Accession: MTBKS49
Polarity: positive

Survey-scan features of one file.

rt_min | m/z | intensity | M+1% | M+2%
16.51 | 726.516 | 7.0e1 | - | -
16.52 | 661.494 | 1.2e2 | 33 | -
16.52 | 677.453 | 4.3e1 | 64 | -
16.52 | 926.586 | 4.2e1 | - | -
16.52 | 613.501 | 1.8e2 | 39 | -
16.52 | 633.434 | 4.7e1 | 41 | -
16.52 | 578.256 | 4.2e1 | - | -
16.52 | 338.285 | 4.0e1 | - | -
16.54 | 617.466 | 8.9e1 | 41 | -
16.54 | 598.488 | 4.7e1 | - | -
16.56 | 573.439 | 8.6e1 | - | -
16.56 | 637.301 | 7.3e1 | - | -
16.56 | 654.293 | 4.6e1 | - | -
16.56 | 142.098 | 4.6e1 | - | -
16.56 | 716.585 | 4.2e1 | - | -
16.57 | 597.493 | 6.1e1 | - | -
16.57 | 653.298 | 9.7e1 | - | -
16.58 | 637.292 | 6.9e1 | - | -
16.58 | 437.151 | 6.1e1 | - | -
16.59 | 435.152 | 6.3e1 | - | -
16.60 | 524.454 | 1.8e2 | 34 | -
16.60 | 480.429 | 1.2e2 | - | -
16.60 | 529.409 | 1.0e2 | 36 | -
16.60 | 485.380 | 9.7e1 | - | -
16.60 | 429.373 | 5.1e1 | - | -
16.62 | 436.402 | 4.3e1 | - | -
16.62 | 419.378 | 4.1e1 | - | -
16.63 | 441.358 | 7.2e1 | - | -
16.64 | 377.222 | 1.1e2 | - | -
16.65 | 571.444 | 1.0e2 | - | -
16.66 | 750.517 | 1.1e2 | 43 | -
16.66 | 167.035 | 1.1e2 | - | -
16.68 | 279.160 | 1.8e2 | 20 | -
16.69 | 129.055 | 5.4e1 | - | -
16.70 | 111.044 | 3.9e1 | - | -
16.71 | 651.296 | 4.3e1 | - | -
16.72 | 637.288 | 4.6e1 | 57 | -
16.75 | 431.357 | 7.2e1 | 30 | -
16.80 | 639.290 | 5.1e1 | - | -
16.82 | 621.274 | 6.6e1 | - | -
16.82 | 651.285 | 4.6e1 | - | -
16.82 | 445.369 | 4.0e1 | - | -
16.88 | 738.521 | 1.1e2 | 54 | -
16.88 | 559.437 | 7.0e1 | - | -
16.90 | 589.487 | 7.2e1 | - | -
16.91 | 610.189 | 1.1e2 | 54 | 42
16.93 | 698.451 | 1.4e2 | 57 | -
16.93 | 658.424 | 9.8e1 | - | -
16.93 | 720.426 | 8.6e1 | - | -
16.94 | 541.394 | 1.5e2 | - | -
16.94 | 663.414 | 3.9e1 | - | -
16.95 | 605.375 | 5.1e1 | - | -
16.95 | 857.425 | 4.8e1 | - | -
16.96 | 747.510 | 9.1e1 | - | -
16.97 | 729.499 | 1.2e2 | 49 | 20
16.97 | 848.597 | 1.0e2 | 44 | -
16.97 | 834.587 | 9.1e1 | 36 | -
16.97 | 847.576 | 8.4e1 | - | -
16.97 | 826.555 | 7.4e1 | - | -
16.97 | 789.533 | 7.1e1 | - | -
16.97 | 583.451 | 5.4e1 | - | -
16.97 | 475.341 | 4.8e1 | - | -
16.97 | 337.272 | 4.7e1 | - | -
16.97 | 515.374 | 4.7e1 | - | -
16.98 | 926.601 | 5.0e1 | - | -
16.98 | 333.247 | 4.3e1 | - | -
16.99 | 1084.851 | 9.4e1 | 57 | -
16.99 | 778.551 | 8.9e1 | 65 | 23
16.99 | 808.554 | 4.2e1 | 51 | -
17.00 | 501.363 | 1.3e2 | 38 | -
17.00 | 788.536 | 1.2e2 | - | -
17.00 | 461.328 | 1.1e2 | 37 | -
17.00 | 810.550 | 8.1e1 | - | -
17.01 | 767.546 | 1.1e2 | - | -
17.01 | 461.334 | 1.0e2 | - | -
17.01 | 787.471 | 7.2e1 | - | -
17.01 | 340.353 | 1.8e2 | - | -
17.01 | 321.319 | 8.3e1 | - | -
17.03 | 698.455 | 1.5e2 | 39 | -
17.03 | 658.427 | 9.9e1 | - | -
17.03 | 720.425 | 8.5e1 | - | -
17.03 | 760.454 | 6.9e1 | 38 | -
17.03 | 699.452 | 6.2e1 | - | -
17.03 | 703.436 | 5.7e1 | - | -
17.03 | 732.454 | 5.5e1 | - | -
17.03 | 800.490 | 5.0e1 | - | -
17.04 | 610.193 | 7.9e1 | 63 | 48
17.04 | 228.198 | 6.9e1 | - | -
17.04 | 743.442 | 5.8e1 | 54 | -
17.04 | 772.506 | 5.1e1 | - | -
17.05 | 952.609 | 1.1e2 | 46 | -
17.05 | 536.174 | 7.1e1 | - | -
17.05 | 759.416 | 4.0e1 | - | -
17.07 | 639.286 | 4.2e1 | - | -
17.10 | 106.908 | 9.6e1 | - | -
17.11 | 517.303 | 1.5e2 | 34 | 96
17.12 | 975.551 | 8.4e1 | - | -
17.12 | 928.579 | 1.2e2 | 51 | 18
17.13 | 569.427 | 7.5e1 | - | -
17.13 | 957.620 | 5.0e1 | - | -
